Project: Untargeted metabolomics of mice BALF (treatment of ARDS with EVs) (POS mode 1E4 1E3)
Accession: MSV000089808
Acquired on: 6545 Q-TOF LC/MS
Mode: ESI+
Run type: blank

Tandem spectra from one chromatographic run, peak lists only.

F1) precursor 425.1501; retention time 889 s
mz 57.0688 abund 10.0
mz 123.0752 abund 9.1
mz 179.1033 abund 6.5
mz 291.0672 abund 18.7
mz 325.0852 abund 21.9
mz 343.1811 abund 9.4
mz 349.1150 abund 9.5
mz 393.2073 abund 17.8
mz 395.1296 abund 15.4
mz 425.1493 abund 100.0

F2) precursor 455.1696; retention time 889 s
mz 62.0914 abund 1.0
mz 186.2208 abund 0.9
mz 243.2817 abund 3.0
mz 408.8739 abund 2.0
mz 414.2606 abund 1.7
mz 423.1397 abund 0.8
mz 438.6539 abund 5.4
mz 455.1689 abund 100.0

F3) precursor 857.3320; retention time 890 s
mz 425.1489 abund 4.4
mz 471.1422 abund 26.0
mz 471.1838 abund 5.2
mz 781.3162 abund 13.5
mz 811.3269 abund 100.0
mz 812.3285 abund 17.3

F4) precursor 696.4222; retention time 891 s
mz 166.0932 abund 5.8
mz 278.2094 abund 13.8
mz 309.2074 abund 13.2
mz 310.2363 abund 100.0
mz 311.2395 abund 12.5
mz 409.1771 abund 37.3
mz 410.1778 abund 5.9

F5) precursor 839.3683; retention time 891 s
mz 409.1761 abund 34.3
mz 410.1790 abund 9.6
mz 453.1842 abund 100.0
mz 453.2495 abund 6.1
mz 453.4807 abund 47.9
mz 454.1853 abund 13.2
mz 819.3447 abund 5.9

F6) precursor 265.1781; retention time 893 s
mz 56.9673 abund 13.6
mz 57.0683 abund 19.8
mz 83.0491 abund 20.3
mz 84.9622 abund 11.4
mz 97.0977 abund 12.7
mz 129.0681 abund 12.1
mz 153.0888 abund 16.4
mz 212.9560 abund 16.7
mz 233.1558 abund 32.7
mz 265.1765 abund 100.0

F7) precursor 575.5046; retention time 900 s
mz 185.1152 abund 6.2
mz 307.2646 abund 3.9
mz 319.2568 abund 2.5
mz 385.3109 abund 1.1
mz 413.2600 abund 2.0
mz 466.3468 abund 3.4
mz 523.2980 abund 1.2
mz 543.8420 abund 2.6
mz 560.0095 abund 4.8
mz 575.5037 abund 100.0

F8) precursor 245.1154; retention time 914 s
mz 83.0495 abund 60.4
mz 91.0509 abund 31.6
mz 150.9483 abund 35.1
mz 153.0016 abund 20.3
mz 182.8880 abund 35.7
mz 183.0137 abund 100.0
mz 198.9104 abund 24.5
mz 201.1132 abund 22.0
mz 217.1517 abund 31.5
mz 226.9374 abund 19.6

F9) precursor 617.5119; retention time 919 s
mz 367.1818 abund 1.4
mz 423.1844 abund 1.2
mz 461.5406 abund 1.4
mz 476.8028 abund 2.1
mz 525.1884 abund 1.5
mz 581.6854 abund 1.0
mz 585.2450 abund 1.8
mz 594.3113 abund 2.7
mz 609.1251 abund 1.9
mz 617.5124 abund 100.0

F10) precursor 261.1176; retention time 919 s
mz 84.9599 abund 40.3
mz 87.0792 abund 61.0
mz 119.0828 abund 60.4
mz 123.0799 abund 49.9
mz 157.0134 abund 50.9
mz 164.9066 abund 43.1
mz 183.0099 abund 83.5
mz 204.9814 abund 39.8
mz 213.0218 abund 19.0
mz 261.1184 abund 100.0

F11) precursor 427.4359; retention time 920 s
mz 59.0312 abund 2.8
mz 102.1278 abund 2.6
mz 244.2059 abund 3.1
mz 339.3420 abund 8.3
mz 369.3752 abund 3.7
mz 379.0028 abund 5.8
mz 395.4053 abund 9.5
mz 412.0818 abund 2.6
mz 412.2622 abund 3.3
mz 427.4315 abund 100.0

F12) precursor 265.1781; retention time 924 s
mz 85.0654 abund 35.3
mz 113.0969 abund 43.1
mz 134.9456 abund 54.1
mz 136.9306 abund 54.2
mz 137.0544 abund 68.6
mz 159.1164 abund 72.8
mz 170.9172 abund 45.6
mz 202.0106 abund 62.0
mz 203.0050 abund 41.7
mz 265.1752 abund 100.0

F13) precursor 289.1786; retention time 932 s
mz 181.0513 abund 2.8
mz 201.0886 abund 17.0
mz 242.9144 abund 5.1
mz 254.2242 abund 3.5
mz 256.9996 abund 9.1
mz 257.0189 abund 4.3
mz 257.1061 abund 3.9
mz 257.9307 abund 6.3
mz 272.1724 abund 6.5
mz 289.1776 abund 100.0

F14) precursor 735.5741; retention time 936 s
mz 184.0739 abund 100.0
mz 185.0774 abund 20.2
mz 735.5693 abund 10.1

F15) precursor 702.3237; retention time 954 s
mz 67.0150 abund 30.2
mz 73.0465 abund 19.6
mz 80.9468 abund 23.2
mz 89.0580 abund 14.2
mz 184.0740 abund 15.4
mz 267.1863 abund 19.2
mz 339.2911 abund 22.2
mz 503.4911 abund 14.8
mz 545.4540 abund 18.5
mz 702.3204 abund 100.0

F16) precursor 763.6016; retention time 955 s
mz 184.0724 abund 2.3
mz 481.5072 abund 1.6
mz 567.8646 abund 2.7
mz 568.3685 abund 1.3
mz 575.5026 abund 3.6
mz 578.5219 abund 2.4
mz 747.5135 abund 1.3
mz 754.6367 abund 1.1
mz 756.3228 abund 1.6
mz 763.5996 abund 100.0

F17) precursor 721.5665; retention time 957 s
mz 184.0735 abund 100.0
mz 185.0758 abund 21.6
mz 721.5601 abund 9.6

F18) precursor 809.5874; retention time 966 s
mz 184.0779 abund 1.1
mz 185.0796 abund 1.5
mz 282.2268 abund 1.1
mz 311.3474 abund 0.9
mz 412.3596 abund 1.3
mz 627.5203 abund 1.2
mz 780.5631 abund 2.7
mz 791.5533 abund 1.5
mz 796.7760 abund 2.4
mz 809.5861 abund 100.0

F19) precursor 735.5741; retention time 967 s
mz 86.0956 abund 6.3
mz 104.1080 abund 4.8
mz 184.0735 abund 100.0
mz 185.0775 abund 29.4
mz 735.5722 abund 16.3

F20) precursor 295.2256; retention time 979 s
mz 165.0128 abund 0.6
mz 217.1985 abund 3.4
mz 226.9508 abund 2.0
mz 263.0005 abund 1.9
mz 263.0822 abund 1.1
mz 263.1566 abund 3.8
mz 263.2426 abund 0.6
mz 277.2171 abund 3.7
mz 295.2246 abund 100.0

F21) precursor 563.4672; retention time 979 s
mz 89.0580 abund 11.7
mz 209.1167 abund 21.3
mz 219.1747 abund 6.0
mz 237.1105 abund 14.5
mz 263.1179 abund 7.8
mz 309.0197 abund 7.2
mz 313.2704 abund 11.2
mz 403.1188 abund 7.2
mz 404.2280 abund 6.3
mz 563.4659 abund 100.0

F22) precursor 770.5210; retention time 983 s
mz 119.0748 abund 89.3
mz 184.0732 abund 43.7
mz 327.3278 abund 53.6
mz 351.1210 abund 68.6
mz 587.4952 abund 52.1
mz 717.4091 abund 51.1
mz 752.2681 abund 56.7
mz 757.5499 abund 89.9
mz 760.5861 abund 100.0
mz 762.4832 abund 47.9

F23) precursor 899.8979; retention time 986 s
mz 146.9803 abund 4.3
mz 324.9976 abund 4.7
mz 447.4294 abund 83.9
mz 448.4315 abund 9.2
mz 475.4606 abund 100.0
mz 476.4651 abund 10.3

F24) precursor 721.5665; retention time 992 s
mz 87.0981 abund 4.6
mz 184.0734 abund 100.0
mz 185.0771 abund 14.3

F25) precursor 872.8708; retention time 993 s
mz 302.9571 abund 4.2
mz 419.3965 abund 5.8
mz 426.4581 abund 4.4
mz 447.4299 abund 95.7
mz 448.4330 abund 100.0
mz 449.3568 abund 5.7
mz 476.4625 abund 11.3
mz 745.4774 abund 8.8
mz 804.5425 abund 4.0
mz 805.5515 abund 4.2

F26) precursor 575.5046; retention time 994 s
mz 77.1123 abund 0.6
mz 543.1462 abund 0.5
mz 543.3970 abund 0.8
mz 557.2478 abund 0.7
mz 575.5042 abund 100.0

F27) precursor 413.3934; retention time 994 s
mz 172.1137 abund 0.8
mz 349.1866 abund 1.1
mz 364.9926 abund 1.5
mz 379.0020 abund 1.9
mz 381.2162 abund 13.2
mz 382.2188 abund 1.3
mz 395.3993 abund 0.6
mz 411.3934 abund 0.8
mz 413.3932 abund 100.0

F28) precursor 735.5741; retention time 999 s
mz 184.0740 abund 100.0
mz 185.0790 abund 16.7
mz 735.5733 abund 10.2

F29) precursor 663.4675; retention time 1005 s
mz 57.0693 abund 15.6
mz 439.2020 abund 13.6
mz 495.2668 abund 48.1
mz 496.2674 abund 6.8
mz 497.3836 abund 5.3
mz 529.8270 abund 4.4
mz 551.3305 abund 100.0
mz 552.3311 abund 12.9
mz 607.3932 abund 61.7
mz 608.3884 abund 11.8

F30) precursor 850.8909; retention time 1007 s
mz 85.1014 abund 5.5
mz 186.2197 abund 4.1
mz 425.4480 abund 100.0
mz 426.4512 abund 100.0
mz 427.4565 abund 4.2
mz 599.5073 abund 6.6
mz 782.5688 abund 10.2
mz 783.5688 abund 13.0

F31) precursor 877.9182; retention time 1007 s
mz 425.4479 abund 100.0
mz 426.4537 abund 8.1
mz 453.4794 abund 80.4
mz 454.4802 abund 11.0

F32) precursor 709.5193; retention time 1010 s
mz 184.0733 abund 100.0
mz 185.0779 abund 57.5
mz 186.0768 abund 26.7
mz 187.0824 abund 18.9
mz 496.2753 abund 24.0
mz 552.3319 abund 30.2
mz 608.3964 abund 92.3
mz 664.4576 abund 87.0
mz 677.4495 abund 17.7
mz 694.4509 abund 24.2

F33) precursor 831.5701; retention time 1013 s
mz 184.0735 abund 1.9
mz 406.3553 abund 1.9
mz 601.4634 abund 1.5
mz 648.5034 abund 1.6
mz 748.3093 abund 1.8
mz 773.5189 abund 2.5
mz 807.9681 abund 2.0
mz 809.1492 abund 2.1
mz 815.7720 abund 1.8
mz 831.5696 abund 100.0

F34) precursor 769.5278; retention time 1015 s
mz 59.0485 abund 25.5
mz 184.0751 abund 41.4
mz 195.0042 abund 100.0
mz 754.5269 abund 18.2
mz 756.2302 abund 20.8
mz 756.5748 abund 20.6
mz 757.5536 abund 36.2
mz 758.5763 abund 45.1
mz 759.5009 abund 18.8
mz 760.5799 abund 28.7

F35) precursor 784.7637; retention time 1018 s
mz 86.0972 abund 6.0
mz 104.1075 abund 4.7
mz 146.9826 abund 25.4
mz 184.0741 abund 100.0
mz 185.0776 abund 6.0
mz 360.3237 abund 13.1
mz 447.4295 abund 83.6
mz 448.4342 abund 11.8
mz 601.5125 abund 9.1
mz 725.5050 abund 18.0

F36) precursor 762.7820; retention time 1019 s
mz 184.0736 abund 100.0
mz 185.0768 abund 14.3
mz 186.0783 abund 5.5
mz 425.4480 abund 62.0
mz 426.4496 abund 5.4

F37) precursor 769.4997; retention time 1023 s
mz 195.0011 abund 3.6
mz 441.2380 abund 2.5
mz 508.8732 abund 0.8
mz 706.2907 abund 2.3
mz 710.4687 abund 1.5
mz 754.5239 abund 2.9
mz 756.5475 abund 3.3
mz 757.5488 abund 2.7
mz 758.5648 abund 6.0
mz 769.4996 abund 100.0

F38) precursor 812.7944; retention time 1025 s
mz 184.0488 abund 4.9
mz 184.0746 abund 63.2
mz 185.0764 abund 13.7
mz 360.3229 abund 16.5
mz 475.4602 abund 100.0
mz 476.4671 abund 7.8
mz 627.5278 abund 4.9

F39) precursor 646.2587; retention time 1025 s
mz 95.0846 abund 8.1
mz 181.0251 abund 7.0
mz 187.1248 abund 13.4
mz 264.2655 abund 9.1
mz 309.2018 abund 17.0
mz 332.2141 abund 6.6
mz 383.6670 abund 8.9
mz 390.3127 abund 12.7
mz 630.7369 abund 6.9
mz 646.2579 abund 100.0

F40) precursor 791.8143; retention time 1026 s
mz 83.0855 abund 7.5
mz 146.9821 abund 6.3
mz 184.0743 abund 34.4
mz 198.9719 abund 14.6
mz 413.3889 abund 11.0
mz 453.4786 abund 62.6
mz 454.4809 abund 100.0
mz 455.4846 abund 5.8
mz 651.5356 abund 10.9
mz 782.5676 abund 6.9

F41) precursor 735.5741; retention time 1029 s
mz 184.0741 abund 100.0
mz 185.0766 abund 12.9
mz 735.5726 abund 12.2

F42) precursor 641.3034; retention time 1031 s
mz 97.0996 abund 26.1
mz 116.0778 abund 39.1
mz 137.1309 abund 32.1
mz 219.1019 abund 25.5
mz 267.2638 abund 60.1
mz 271.1432 abund 28.0
mz 283.2632 abund 100.0
mz 339.2907 abund 46.2
mz 349.2079 abund 38.0
mz 359.1495 abund 27.2

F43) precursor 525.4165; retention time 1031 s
mz 55.0517 abund 3.7
mz 57.0683 abund 3.1
mz 127.1072 abund 2.7
mz 469.3474 abund 4.2
mz 493.1295 abund 3.5
mz 506.8681 abund 2.0
mz 507.3823 abund 2.3
mz 510.8881 abund 3.3
mz 516.8612 abund 2.7
mz 525.4160 abund 100.0

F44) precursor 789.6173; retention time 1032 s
mz 54.9848 abund 3.5
mz 184.0728 abund 7.2
mz 594.3366 abund 3.7
mz 600.5002 abund 1.8
mz 721.5449 abund 1.6
mz 725.2003 abund 2.1
mz 757.5436 abund 1.7
mz 771.6461 abund 3.8
mz 781.5620 abund 2.2
mz 789.6180 abund 100.0

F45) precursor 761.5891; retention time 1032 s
mz 184.0740 abund 100.0
mz 185.0772 abund 16.7
mz 761.5864 abund 13.7

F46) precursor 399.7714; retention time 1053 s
mz 86.0965 abund 14.5
mz 163.0193 abund 9.4
mz 186.2230 abund 4.4
mz 187.2234 abund 5.0
mz 271.1416 abund 4.2
mz 295.1970 abund 16.5
mz 319.1947 abund 17.8
mz 320.1972 abund 10.5
mz 321.2108 abund 100.0
mz 322.2116 abund 20.8

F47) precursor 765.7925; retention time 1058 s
mz 130.1587 abund 7.2
mz 369.3847 abund 100.0
mz 370.3892 abund 6.9
mz 397.4163 abund 46.4
mz 478.3294 abund 10.2
mz 625.5219 abund 4.6

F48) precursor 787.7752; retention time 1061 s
mz 184.0735 abund 100.0
mz 185.0784 abund 10.2
mz 391.3663 abund 50.0
mz 419.3979 abund 54.8

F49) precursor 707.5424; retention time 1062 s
mz 184.0739 abund 100.0
mz 185.0770 abund 14.5

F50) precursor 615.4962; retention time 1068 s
mz 71.0825 abund 9.2
mz 89.0592 abund 35.7
mz 90.0632 abund 10.2
mz 117.0900 abund 9.3
mz 133.0863 abund 24.2
mz 177.1117 abund 16.6
mz 183.0645 abund 9.1
mz 184.0722 abund 8.3
mz 312.2992 abund 8.1
mz 615.4955 abund 100.0

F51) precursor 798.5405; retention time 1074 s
mz 313.2734 abund 2.6
mz 429.3907 abund 1.7
mz 430.2770 abund 2.3
mz 478.3256 abund 4.4
mz 703.3199 abund 3.0
mz 756.5445 abund 1.8
mz 773.0453 abund 1.7
mz 775.2560 abund 3.1
mz 791.0488 abund 2.9
mz 798.5421 abund 100.0

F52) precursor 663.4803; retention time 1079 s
mz 57.0682 abund 9.1
mz 319.1934 abund 3.7
mz 342.3053 abund 3.9
mz 478.3245 abund 6.1
mz 495.2675 abund 37.2
mz 519.3599 abund 5.0
mz 528.7947 abund 6.7
mz 551.3286 abund 31.0
mz 607.3895 abund 12.5
mz 663.4794 abund 100.0

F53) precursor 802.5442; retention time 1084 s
mz 104.1024 abund 19.9
mz 226.1160 abund 21.4
mz 458.2261 abund 18.8
mz 478.3318 abund 87.9
mz 546.2994 abund 25.0
mz 619.4731 abund 18.0
mz 697.4648 abund 18.8
mz 743.4654 abund 54.7
mz 756.5447 abund 26.8
mz 802.5439 abund 100.0

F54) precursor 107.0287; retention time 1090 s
mz 74.9297 abund 29.8
mz 74.9986 abund 3.1
mz 77.0145 abund 9.2
mz 83.9792 abund 3.2
mz 87.9417 abund 2.9
mz 88.9634 abund 7.7
mz 88.9756 abund 6.0
mz 89.0179 abund 11.8
mz 97.9559 abund 3.1
mz 107.0287 abund 100.0

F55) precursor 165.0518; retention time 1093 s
mz 56.9428 abund 33.3
mz 84.9592 abund 26.8
mz 86.9524 abund 51.5
mz 88.9139 abund 26.3
mz 88.9688 abund 100.0
mz 100.9313 abund 58.1
mz 103.0140 abund 50.6
mz 117.0300 abund 72.5
mz 132.9028 abund 47.0
mz 147.0403 abund 45.5

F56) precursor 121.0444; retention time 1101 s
mz 58.9595 abund 4.2
mz 60.9363 abund 4.7
mz 61.0407 abund 4.7
mz 86.9517 abund 4.2
mz 88.9532 abund 100.0
mz 91.0349 abund 5.5
mz 93.0115 abund 5.5
mz 121.0454 abund 38.2

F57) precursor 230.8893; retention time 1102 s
mz 126.9548 abund 9.8
mz 156.8883 abund 9.6
mz 166.9565 abund 11.0
mz 173.9566 abund 8.8
mz 186.9422 abund 9.9
mz 198.9421 abund 100.0
mz 198.9785 abund 11.8
mz 199.0211 abund 11.5
mz 221.9190 abund 16.1
mz 230.8898 abund 82.2

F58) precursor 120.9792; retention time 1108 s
mz 56.9436 abund 6.0
mz 86.9528 abund 4.4
mz 88.9528 abund 100.0
mz 93.0141 abund 12.7
mz 102.9734 abund 4.7
mz 103.0074 abund 8.9
mz 104.9375 abund 6.2
mz 104.9765 abund 4.4
mz 111.9800 abund 5.0
mz 120.9778 abund 30.3

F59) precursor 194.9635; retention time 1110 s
mz 84.9582 abund 37.0
mz 130.9650 abund 29.0
mz 134.9421 abund 8.1
mz 148.9605 abund 12.8
mz 162.9563 abund 7.9
mz 163.0135 abund 11.7
mz 176.9896 abund 15.4
mz 177.0040 abund 13.3
mz 177.0320 abund 58.0
mz 194.9631 abund 100.0

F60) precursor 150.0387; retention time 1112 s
mz 84.9597 abund 21.2
mz 85.9632 abund 19.1
mz 87.9618 abund 20.6
mz 102.9473 abund 41.2
mz 104.9640 abund 18.6
mz 116.9857 abund 25.6
mz 117.9709 abund 80.7
mz 117.9886 abund 100.0
mz 119.9868 abund 86.6
mz 150.0391 abund 41.7
